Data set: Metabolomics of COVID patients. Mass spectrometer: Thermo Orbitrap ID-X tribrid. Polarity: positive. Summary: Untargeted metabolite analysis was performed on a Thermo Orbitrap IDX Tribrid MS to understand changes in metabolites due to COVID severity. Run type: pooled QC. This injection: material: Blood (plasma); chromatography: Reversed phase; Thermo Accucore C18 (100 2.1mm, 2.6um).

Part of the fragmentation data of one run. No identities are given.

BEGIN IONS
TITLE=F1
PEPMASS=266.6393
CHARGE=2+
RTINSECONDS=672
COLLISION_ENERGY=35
81.0699 24
83.0856 17
84.9597 23
86.0964 29
95.0855 26
97.1011 14
104.1069 17
109.1011 21
120.5188 19
124.9997 24
129.5242 33
138.5294 19
140.8950 57
148.5319 21
157.5373 34
158.9055 75
176.9162 58
184.0732 40
188.9160 45
194.9267 20
206.9267 100
209.0782 16
220.9429 21
224.9372 16
240.0996 44
266.6390 20
293.1789 42
311.1894 33
END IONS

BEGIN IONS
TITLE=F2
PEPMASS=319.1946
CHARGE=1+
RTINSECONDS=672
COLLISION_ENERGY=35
60.0809 51
84.9599 51
86.8973 32
106.9669 33
109.1015 52
118.1538 33
125.9873 32
171.9931 71
185.1329 40
229.0495 96
244.0146 35
244.9963 52
248.0723 36
273.0397 100
319.1931 94
END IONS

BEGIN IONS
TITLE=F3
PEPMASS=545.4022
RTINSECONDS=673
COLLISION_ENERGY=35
86.0965 12
87.0998 3
104.1070 3
124.9997 8
184.0732 100
185.0766 22
545.4041 5
END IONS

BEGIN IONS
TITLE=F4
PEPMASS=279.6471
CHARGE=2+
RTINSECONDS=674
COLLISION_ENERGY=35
84.9597 7
86.0964 31
104.1069 20
112.9909 5
124.9996 24
131.0013 4
138.5295 29
145.5372 20
149.0230 100
150.0264 9
152.5448 5
157.5372 15
164.5452 5
166.5426 16
173.5504 9
181.0258 11
184.0730 39
198.9675 5
216.9783 4
240.0992 56
250.9384 9
270.6413 7
279.6469 41
288.6521 4
319.1942 21
337.2047 57
338.2082 11
351.2202 18
END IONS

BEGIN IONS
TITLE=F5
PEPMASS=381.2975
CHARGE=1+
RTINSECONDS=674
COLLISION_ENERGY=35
69.0699 2
83.0855 1
95.0858 3
104.1072 1
107.0854 3
109.1011 3
113.1101 2
119.8347 2
123.1168 2
171.9240 1
177.0877 2
179.1042 2
184.0732 3
209.0785 3
223.0942 3
265.2717 2
277.2052 2
321.1660 2
321.2244 1
362.9368 2
381.2973 100
END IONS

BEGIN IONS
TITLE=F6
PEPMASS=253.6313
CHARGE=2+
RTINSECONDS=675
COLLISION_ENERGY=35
71.0858 19
81.0701 18
84.9600 18
86.0966 19
87.0807 32
95.0858 19
104.1073 50
111.0808 12
112.9913 38
120.5193 30
123.0419 36
123.0804 18
129.5247 64
131.0018 21
138.5300 36
148.5323 61
157.5377 100
166.5431 18
173.5352 12
174.9910 13
180.9579 22
184.0735 65
195.1012 13
210.9682 15
244.6270 20
253.6312 40
262.6369 20
285.1749 12
END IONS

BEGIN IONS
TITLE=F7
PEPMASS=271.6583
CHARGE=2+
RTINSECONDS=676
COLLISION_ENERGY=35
81.0702 25
83.0858 9
84.9600 10
86.0967 38
93.0701 10
95.0858 18
104.1073 71
109.1014 16
125.0000 37
130.5412 23
140.5437 32
141.0444 9
149.5488 92
150.0499 15
156.9752 9
158.5544 26
179.0017 9
181.0263 18
182.9906 12
184.0736 20
240.1000 100
242.0644 13
271.6588 23
280.0805 19
303.2179 55
304.2199 21
321.2283 59
322.2308 17
END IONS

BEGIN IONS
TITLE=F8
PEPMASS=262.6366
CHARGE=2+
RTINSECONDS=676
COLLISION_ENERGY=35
79.5572 5
81.0700 6
84.9598 100
95.0856 5
102.9709 7
104.1069 7
130.0500 7
131.0025 6
133.0181 6
142.0188 9
150.0495 7
158.0137 21
168.0092 6
172.1194 5
173.5378 7
183.9925 9
186.0083 7
188.9559 7
198.9399 16
199.0283 7
216.9507 80
229.9978 14
230.8900 5
231.0171 7
231.0539 10
234.9611 35
342.6796 5
449.1969 6
END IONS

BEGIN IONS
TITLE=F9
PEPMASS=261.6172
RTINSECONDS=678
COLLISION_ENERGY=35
56.9649 39
58.8891 22
70.9807 29
83.8953 22
84.9600 100
104.1070 89
113.9872 27
149.0301 23
150.0507 23
158.0136 92
169.0169 24
183.9931 30
187.0276 26
201.0434 34
229.9981 31
247.9915 26
END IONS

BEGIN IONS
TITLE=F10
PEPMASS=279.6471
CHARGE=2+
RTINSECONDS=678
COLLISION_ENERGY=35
81.0700 5
84.9598 5
86.0966 38
104.1071 24
112.9911 12
120.5190 13
124.9998 31
129.5244 36
131.0015 7
138.5296 22
148.5320 27
149.0232 80
150.0265 8
157.5372 35
180.9572 7
181.0259 14
184.0732 49
198.9677 6
232.9278 5
240.0993 73
241.1032 6
242.6283 7
270.6416 16
279.6470 59
319.1942 100
320.1975 17
337.2046 30
338.2080 5
END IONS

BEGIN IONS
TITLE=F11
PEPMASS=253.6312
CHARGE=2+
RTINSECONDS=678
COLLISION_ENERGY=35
69.0703 17
81.0702 26
84.9599 21
86.0967 40
87.0808 20
95.0858 31
104.1073 88
109.1015 21
112.9912 18
123.0420 30
123.0805 23
131.0020 37
138.5300 82
145.5376 49
147.5349 26
149.0123 26
157.5377 73
164.5458 38
166.5432 100
173.5511 55
184.0736 97
195.1014 17
197.1176 20
216.9790 24
224.9393 15
253.6320 31
262.6372 47
296.0579 17
END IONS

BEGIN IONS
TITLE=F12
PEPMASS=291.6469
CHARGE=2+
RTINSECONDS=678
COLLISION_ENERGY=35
86.0966 31
91.0544 10
104.1071 62
112.9911 23
120.5191 19
124.9999 13
129.5244 50
131.0017 13
138.5298 24
148.5321 39
157.5374 58
162.9469 7
180.9574 14
181.0172 11
184.0733 59
198.9679 12
199.0278 8
210.9679 11
224.6287 11
240.0995 27
254.6285 19
262.9895 12
282.6420 21
283.1436 8
291.6472 100
343.1943 52
344.1975 9
479.1866 15
END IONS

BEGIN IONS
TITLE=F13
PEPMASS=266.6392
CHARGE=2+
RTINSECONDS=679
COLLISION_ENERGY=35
81.0699 16
83.0855 12
86.0964 25
95.0855 20
104.1069 51
109.1012 10
112.9909 31
120.5188 23
124.9997 14
129.5242 54
131.0014 24
138.5295 31
140.8949 17
148.5319 77
157.5371 100
158.9054 19
176.9160 16
180.9571 10
184.0730 67
188.9159 13
206.9267 27
210.9677 12
240.0993 17
257.6334 26
266.6390 80
275.6445 14
293.1789 19
311.1891 12
END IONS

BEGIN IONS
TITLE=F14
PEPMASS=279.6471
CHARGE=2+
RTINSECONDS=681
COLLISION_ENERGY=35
81.0699 3
84.9597 5
86.0964 13
95.0855 3
104.1070 8
112.9910 4
120.5190 5
124.9997 10
129.5242 10
131.0014 3
138.5295 6
148.5319 9
149.0231 100
150.0264 10
157.5372 14
158.9275 3
181.0258 4
184.0731 15
214.9174 3
223.0749 3
232.9279 5
240.0993 21
242.6284 2
270.6421 4
279.6472 19
319.1943 29
320.1979 5
337.2049 10
END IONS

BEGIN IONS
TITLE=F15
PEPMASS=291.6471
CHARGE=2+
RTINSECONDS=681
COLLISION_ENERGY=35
79.0545 7
86.0967 28
91.0544 9
104.1072 55
112.9912 20
120.5192 13
124.9999 12
129.5245 36
131.0017 10
138.5298 19
148.5322 33
157.5375 47
162.9470 7
180.9574 10
181.0172 7
184.0733 50
198.9679 10
210.9681 12
240.0995 24
254.6285 15
262.9898 10
282.6420 22
283.1438 6
291.6473 100
296.0572 6
343.1943 47
344.1978 8
479.1868 13
END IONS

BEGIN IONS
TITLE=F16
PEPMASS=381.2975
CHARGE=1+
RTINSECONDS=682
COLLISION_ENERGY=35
82.9062 80
113.0806 92
184.0724 82
282.2116 71
381.2966 100
END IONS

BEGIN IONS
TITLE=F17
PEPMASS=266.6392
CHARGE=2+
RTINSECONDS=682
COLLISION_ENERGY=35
71.0856 26
81.0700 31
83.0856 21
85.1012 13
86.0965 25
95.0856 48
97.1012 13
104.1070 44
109.1013 25
112.9910 30
120.5191 19
124.9997 12
129.5244 59
131.0016 20
138.5296 29
140.8952 19
148.5321 64
157.5373 100
158.9056 21
176.9162 14
184.0733 53
188.9162 13
206.9270 25
209.0788 13
257.6340 29
266.6394 56
275.6450 14
293.1796 17
END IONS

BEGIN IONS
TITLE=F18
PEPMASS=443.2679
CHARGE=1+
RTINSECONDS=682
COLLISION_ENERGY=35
112.9910 4
131.0016 5
323.2255 25
324.2289 100
341.2359 23
342.2392 92
356.2547 5
359.2466 3
360.2498 8
398.2656 20
END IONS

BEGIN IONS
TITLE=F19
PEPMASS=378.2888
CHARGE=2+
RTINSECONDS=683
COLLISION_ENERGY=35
85.1012 2
95.0856 4
109.1012 2
112.0281 20
128.0412 2
131.0016 4
149.0120 12
163.0278 2
167.0227 5
223.0490 14
245.1583 26
245.6600 5
262.2526 3
323.2261 4
332.1811 2
336.2498 5
341.2361 28
341.3044 3
342.2394 4
343.3111 3
350.1915 2
350.2658 2
355.2516 8
359.2466 9
373.2623 3
378.2890 100
415.2728 9
416.2763 2
END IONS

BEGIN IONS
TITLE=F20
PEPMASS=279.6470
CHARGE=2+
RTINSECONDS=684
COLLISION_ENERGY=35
81.0701 11
86.0966 28
95.0857 7
104.1071 50
112.9911 26
120.5191 18
124.9998 13
129.5244 44
131.0016 16
138.5297 24
148.5321 52
149.0233 71
150.0266 7
157.5373 70
166.5428 7
180.9572 9
184.0732 58
198.9679 8
210.9680 10
240.0994 28
242.6285 9
270.6418 25
271.1433 7
279.6471 100
319.1943 44
320.1978 7
337.2048 13
455.1862 9
END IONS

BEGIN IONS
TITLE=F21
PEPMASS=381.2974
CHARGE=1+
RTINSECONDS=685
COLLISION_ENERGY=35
169.8143 84
184.0730 100
235.8536 83
265.9713 74
361.3270 73
381.2980 82
END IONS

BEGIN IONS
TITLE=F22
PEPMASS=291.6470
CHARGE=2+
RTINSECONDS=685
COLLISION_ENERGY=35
79.0542 8
86.0964 29
104.1069 64
112.9909 19
120.5189 17
124.9997 15
129.5242 43
131.0015 13
138.5294 19
148.5319 33
157.5371 70
163.0066 13
165.9937 8
180.9572 11
181.0169 32
184.0730 63
198.9678 14
199.0274 25
210.9679 11
240.0993 28
244.9789 16
254.6281 21
262.9894 44
281.0003 12
282.6419 28
291.6470 100
343.1940 54
479.1870 15
END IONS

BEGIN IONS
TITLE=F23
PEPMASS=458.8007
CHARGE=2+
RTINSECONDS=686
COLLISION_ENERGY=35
104.1071 6
112.9911 3
129.5244 3
148.5320 13
157.5373 19
161.0294 16
184.0732 9
240.0994 9
242.6284 3
270.6417 7
279.6469 100
280.1487 20
288.6523 4
319.1943 13
337.2047 4
341.3047 2
427.2901 19
455.1866 4
458.8006 11
473.1972 3
END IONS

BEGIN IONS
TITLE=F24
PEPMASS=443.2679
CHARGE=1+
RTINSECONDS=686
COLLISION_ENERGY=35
112.9909 5
131.0016 4
323.2256 23
324.2290 100
341.2360 23
342.2393 92
356.2550 6
359.2461 2
360.2499 9
398.2658 21
416.2762 2
END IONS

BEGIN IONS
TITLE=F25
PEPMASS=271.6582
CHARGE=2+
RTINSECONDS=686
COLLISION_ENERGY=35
79.0543 6
81.0699 17
83.0857 5
86.0965 14
93.0699 5
95.0855 12
104.1070 72
109.1012 7
121.5355 8
124.9996 5
130.5408 12
138.9641 5
140.5433 40
141.0440 6
149.5484 100
150.0493 12
156.5561 9
156.9745 8
158.5538 22
182.9902 9
184.0733 7
240.0993 16
242.0640 5
271.6581 16
280.0797 24
281.0808 4
303.2169 9
321.2274 11
END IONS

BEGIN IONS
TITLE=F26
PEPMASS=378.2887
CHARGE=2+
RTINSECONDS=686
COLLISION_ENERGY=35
85.1013 2
95.0857 4
97.1013 1
109.1013 2
112.0281 15
131.0017 5
149.0121 12
163.0278 3
167.0228 4
181.0382 1
223.0490 13
245.1584 17
245.6601 4
261.1713 1
323.2261 4
341.2361 30
341.3045 3
342.2396 4
343.3112 3
355.2516 7
356.2553 1
359.2465 8
360.2503 1
373.2624 3
378.2888 100
397.2624 1
415.2729 9
416.2763 2
END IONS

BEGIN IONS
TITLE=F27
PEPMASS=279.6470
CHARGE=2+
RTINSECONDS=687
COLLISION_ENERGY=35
81.0701 10
86.0966 30
95.0857 7
104.1072 51
112.9912 27
120.5192 20
124.9999 12
129.5245 48
131.0018 17
136.9314 6
138.5298 22
148.5322 54
149.0233 43
157.5375 72
162.9469 6
180.9574 9
184.0734 58
198.9679 7
210.9682 10
240.0997 25
242.6286 9
270.6420 25
271.1438 7
279.6473 100
319.1947 41
320.1981 8
337.2053 10
455.1872 9
END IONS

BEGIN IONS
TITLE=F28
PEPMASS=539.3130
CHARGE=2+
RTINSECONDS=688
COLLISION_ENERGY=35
104.1070 75
105.1103 2
184.0730 6
240.0992 4
279.6470 3
319.1941 9
337.2046 3
337.2733 5
439.1916 2
443.2547 2
455.1864 7
473.1971 6
499.2126 2
502.2600 3
502.3286 16
503.3318 3
509.7760 7
510.2774 3
539.3126 100
558.2856 4
974.5163 6
975.5193 3
END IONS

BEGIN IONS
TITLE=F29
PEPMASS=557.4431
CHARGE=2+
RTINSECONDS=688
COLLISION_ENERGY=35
112.0281 7
131.0016 5
223.0489 7
245.1583 16
245.6599 3
323.2257 11
341.2361 10
341.3045 3
378.2890 100
378.7897 31
415.2729 8
557.4430 4
END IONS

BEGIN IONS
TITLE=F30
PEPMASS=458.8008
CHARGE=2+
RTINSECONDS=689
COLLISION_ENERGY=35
104.1071 6
112.9911 3
129.5244 3
148.5321 14
157.5374 19
161.0295 24
184.0732 9
240.0995 8
242.6285 4
270.6419 7
279.6470 100
280.1488 20
288.6526 4
319.1944 14
337.2050 3
341.3048 4
427.2903 31
455.1868 4
458.8008 9
473.1974 3
END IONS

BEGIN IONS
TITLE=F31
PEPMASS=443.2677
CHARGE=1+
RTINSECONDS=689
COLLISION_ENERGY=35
112.9910 4
131.0016 4
323.2258 22
324.2292 100
341.2361 22
342.2395 92
356.2552 6
359.2465 2
360.2501 9
398.2661 22
END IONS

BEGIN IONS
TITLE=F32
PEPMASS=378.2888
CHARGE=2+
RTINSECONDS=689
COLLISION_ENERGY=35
85.1013 2
95.0856 4
97.1013 1
109.1013 2
112.0281 16
123.1168 1
131.0016 4
149.0120 12
163.0278 3
167.0227 4
181.0382 1
223.0488 13
245.1581 18
245.6599 3
323.2258 4
341.2357 30
341.3042 3
342.2391 4
343.3106 3
355.2513 9
356.2546 1
359.2461 9
373.2620 3
378.2884 100
387.2771 1
397.2627 1
415.2724 10
416.2759 2
END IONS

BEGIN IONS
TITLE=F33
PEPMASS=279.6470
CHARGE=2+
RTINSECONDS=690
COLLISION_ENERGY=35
81.0701 9
86.0966 28
95.0857 7
104.1071 49
112.9911 27
120.5191 20
124.9999 11
129.5244 44
131.0017 15
136.9312 6
138.5297 22
148.5321 53
149.0233 91
150.0267 8
157.5373 67
180.9573 8
184.0733 58
198.9679 8
210.9681 9
240.0995 24
242.6285 10
270.6418 24
271.1435 8
279.6472 100
319.1943 37
320.1978 6
337.2049 10
455.1864 7
END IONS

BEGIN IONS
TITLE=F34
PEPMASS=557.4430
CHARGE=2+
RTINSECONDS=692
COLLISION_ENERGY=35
112.0281 7
131.0016 4
223.0489 7
245.1583 15
245.6599 2
323.2257 11
341.2360 10
341.3045 3
378.2889 100
378.7896 30
415.2728 7
557.4428 4
END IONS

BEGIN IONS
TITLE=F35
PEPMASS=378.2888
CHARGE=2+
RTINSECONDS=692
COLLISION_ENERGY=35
85.1014 3
95.0857 5
97.1013 2
109.1013 3
112.0282 21
128.0414 2
131.0017 6
149.0121 16
163.0279 4
167.0228 7
181.0383 3
223.0489 17
224.0524 2
245.1583 21
245.6601 8
323.2256 5
341.2360 37
341.3045 4
342.2394 9
343.3110 3
355.2516 10
356.2548 3
359.2464 11
360.2496 3
373.2627 5
378.2888 100
415.2727 12
416.2762 3
END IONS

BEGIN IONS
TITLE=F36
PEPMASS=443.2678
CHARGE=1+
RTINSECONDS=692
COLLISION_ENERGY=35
112.9909 4
131.0015 4
149.0119 2
323.2256 24
324.2289 100
341.2359 22
342.2392 89
356.2547 6
359.2464 2
360.2497 9
398.2657 21
END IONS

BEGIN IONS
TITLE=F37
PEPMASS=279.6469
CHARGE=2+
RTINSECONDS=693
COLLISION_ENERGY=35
81.0699 5
86.0964 14
95.0856 5
104.1070 26
112.9909 13
120.5189 9
124.9997 6
129.5243 22
131.0014 8
138.5295 12
148.5319 23
149.0231 100
150.0265 9
157.5372 38
166.5426 4
180.9571 4
184.0731 32
198.9678 4
210.9678 7
240.0993 13
242.6282 4
270.6417 12
271.1436 4
279.6471 49
319.1943 19
320.1977 4
337.2050 6
455.1866 4
END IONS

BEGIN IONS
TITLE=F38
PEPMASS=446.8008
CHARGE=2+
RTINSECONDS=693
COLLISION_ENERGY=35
104.1070 6
124.9997 6
129.5243 6
138.5295 4
148.5319 13
157.5372 20
166.5427 3
181.0258 7
184.0730 23
240.0992 60
258.6411 4
267.6467 19
268.1484 4
276.6523 6
290.6676 5
295.1944 20
313.2047 31
314.2080 4
323.2256 17
327.2188 9
331.2152 5
341.2359 21
342.2390 3
345.2289 8
446.8005 100
478.3284 7
653.5012 12
654.5052 4
END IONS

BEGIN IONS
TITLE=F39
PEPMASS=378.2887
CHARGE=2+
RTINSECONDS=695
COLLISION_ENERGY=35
85.1013 3
95.0856 6
97.1012 2
109.1013 3
112.0281 22
121.0332 2
131.0016 6
149.0120 18
163.0279 4
167.0228 6
181.0383 2
223.0490 17
245.1583 21
245.6601 11
262.2527 2
323.2259 6
341.2361 40
341.3046 4
342.2394 9
343.3110 3
355.2518 11
356.2553 4
359.2466 12
360.2498 4
373.2620 5
378.2889 100
415.2730 12
416.2767 4
END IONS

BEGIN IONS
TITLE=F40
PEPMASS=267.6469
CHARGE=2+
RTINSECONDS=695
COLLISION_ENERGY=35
71.0857 11
81.0701 9
86.0966 54
95.0857 16
104.1071 24
112.9911 14
120.5191 29
124.9998 38
129.5244 77
130.0260 8
131.0016 10
138.5297 43
148.5321 35
157.5373 43
166.5430 10
180.9573 9
181.0260 12
184.0732 85
240.0994 90
241.1028 8
258.6422 9
267.6464 17
276.6521 8
295.1946 64
296.1977 11
313.2049 100
314.2083 23
331.2152 13
END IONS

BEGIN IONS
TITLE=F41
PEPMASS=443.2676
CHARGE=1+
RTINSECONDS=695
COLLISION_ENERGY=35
131.0017 3
149.0120 3
323.2260 3
324.2296 13
341.2362 21
342.2396 100
355.2516 6
356.2552 26
359.2467 9
360.2501 37
373.2628 3
374.2659 12
388.2815 3
398.2662 15
416.2766 4
END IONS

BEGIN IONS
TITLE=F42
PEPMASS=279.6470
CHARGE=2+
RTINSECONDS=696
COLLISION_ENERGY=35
81.0701 5
86.0966 10
95.0857 3
104.1072 20
112.9911 10
120.5192 7
124.9999 5
129.5245 16
131.0017 6
138.5298 11
148.5322 18
149.0233 100
150.0267 10
157.5375 29
166.5429 3
180.9575 3
184.0733 22
198.9678 3
210.9680 4
232.9283 3
240.0996 10
242.6285 4
270.6420 9
279.6473 40
319.1945 16
320.1982 3
337.2050 5
455.1875 3
END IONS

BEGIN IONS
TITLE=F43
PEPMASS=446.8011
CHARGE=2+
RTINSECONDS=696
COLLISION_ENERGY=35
104.1071 7
120.5191 4
124.9999 6
129.5244 6
148.5321 13
157.5374 18
166.5428 4
181.0260 7
184.0732 24
240.0995 60
258.6415 4
267.6472 15
276.6526 5
290.6680 6
295.1946 20
313.2051 31
314.2082 4
323.2258 17
327.2191 7
331.2156 5
341.2361 19
342.2395 3
345.2290 7
437.7953 3
446.8010 100
478.3286 8
653.5021 11
654.5059 4
END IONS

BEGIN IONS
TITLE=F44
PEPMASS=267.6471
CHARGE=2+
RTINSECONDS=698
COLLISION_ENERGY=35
71.0857 9
86.0966 58
95.0856 10
104.1071 31
124.9998 37
131.0017 9
138.5297 79
145.5374 43
147.5348 10
152.5451 15
157.5372 26
164.5454 13
166.5429 38
173.5506 13
181.0261 15
184.0733 100
198.9677 10
216.9785 9
240.0996 99
267.6467 13
276.6527 12
295.1948 10
313.2053 77
314.2086 13
327.2210 18
331.2158 73
332.2190 12
345.2309 22
END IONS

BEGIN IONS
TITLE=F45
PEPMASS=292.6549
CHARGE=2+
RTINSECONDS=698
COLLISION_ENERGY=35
81.0701 10
86.0967 40
95.0857 13
104.1071 66
112.9911 22
120.5192 12
124.9999 22
129.5244 37
131.0015 12
132.0657 34
138.5297 21
143.0468 15
148.5322 35
150.0497 14
157.5374 67
160.0605 52
180.9573 9
184.0733 65
240.0995 58
242.0638 11
243.0653 10
244.0615 9
255.6362 11
283.6501 22
292.6550 100
345.2098 47
346.2136 9
481.2021 12
END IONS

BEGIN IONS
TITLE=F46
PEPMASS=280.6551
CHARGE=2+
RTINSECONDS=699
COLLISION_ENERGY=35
81.0699 13
83.0856 13
84.9598 14
86.0965 48
95.0855 17
104.1070 38
112.9910 20
120.5190 25
124.9997 32
129.5243 73
131.0014 15
138.5296 37
148.5320 49
149.0232 50
150.0265 52
157.5372 59
166.5428 14
174.9006 15
181.0260 12
184.0731 80
192.9110 14
202.8954 47
220.9061 57
240.0995 82
280.6545 67
321.2101 100
322.2138 14
339.2205 49
END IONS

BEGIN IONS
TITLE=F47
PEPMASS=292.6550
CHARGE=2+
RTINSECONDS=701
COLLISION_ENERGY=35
81.0699 16
86.0965 38
95.0856 17
104.1070 76
112.9909 18
124.9997 19
129.5244 34
132.0655 60
138.5296 20
140.5431 12
141.5421 14
143.0466 26
148.5320 33
149.5484 34
150.0493 32
150.5472 21
157.5372 60
160.0603 100
184.0731 62
240.0993 58
242.0636 16
244.0614 13
269.1649 14
278.1697 12
283.6497 20
292.6548 91
345.2097 46
481.2028 12
END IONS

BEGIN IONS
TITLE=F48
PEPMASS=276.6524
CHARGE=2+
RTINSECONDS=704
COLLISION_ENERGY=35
84.9598 49
86.0965 29
95.0856 27
104.1069 94
109.1012 18
112.9908 24
123.0802 28
129.5243 49
131.0010 18
141.5424 18
148.5320 31
149.0229 49
149.5483 26
150.0493 25
150.5471 100
157.5369 50
159.5532 18
173.5351 17
184.0728 66
229.7757 18
240.1001 26
244.0608 19
245.0315 19
256.0235 24
263.6526 21
267.6462 44
276.6517 25
314.0296 26
END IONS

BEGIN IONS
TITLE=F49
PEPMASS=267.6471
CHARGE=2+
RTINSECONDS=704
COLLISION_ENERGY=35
86.0964 38
95.0854 19
104.1068 80
105.1101 17
112.9908 43
120.5188 35
123.0413 16
123.0801 13
129.5242 88
130.0258 19
131.0013 26
138.5294 46
139.0311 14
148.5317 79
149.0336 44
154.9413 14
157.5370 100
158.0387 81
181.0831 16
184.0729 89
185.0765 22
198.9674 18
210.9678 18
240.0990 21
259.1429 34
277.1540 29
296.1979 13
314.2076 16
END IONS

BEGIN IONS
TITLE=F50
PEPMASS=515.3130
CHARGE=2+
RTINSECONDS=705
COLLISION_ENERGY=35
104.1070 100
105.1103 6
184.0731 5
198.9676 4
216.9785 3
240.0993 5
313.2737 9
314.2770 3
334.9604 3
419.2555 2
449.1972 5
475.2130 2
478.2606 4
478.3290 20
479.3322 7
485.7762 8
486.2776 6
515.3131 83
534.2864 4
555.1790 3
926.5177 7
927.5209 5
END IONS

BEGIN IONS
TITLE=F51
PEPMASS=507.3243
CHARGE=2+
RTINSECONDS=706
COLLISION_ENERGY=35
104.1071 100
105.1104 5
124.9998 3
163.0156 3
184.0732 7
195.0578 9
202.5396 4
204.0634 6
240.0995 9
313.2738 9
342.1855 6
342.6872 3
351.1908 4
419.2555 4
462.2827 9
463.2853 4
477.7871 3
478.3289 39
479.3323 12
480.2931 12
481.2956 5
498.3186 8
498.8204 7
507.3245 78
518.3089 5
598.2747 3
910.5389 5
911.5417 4
END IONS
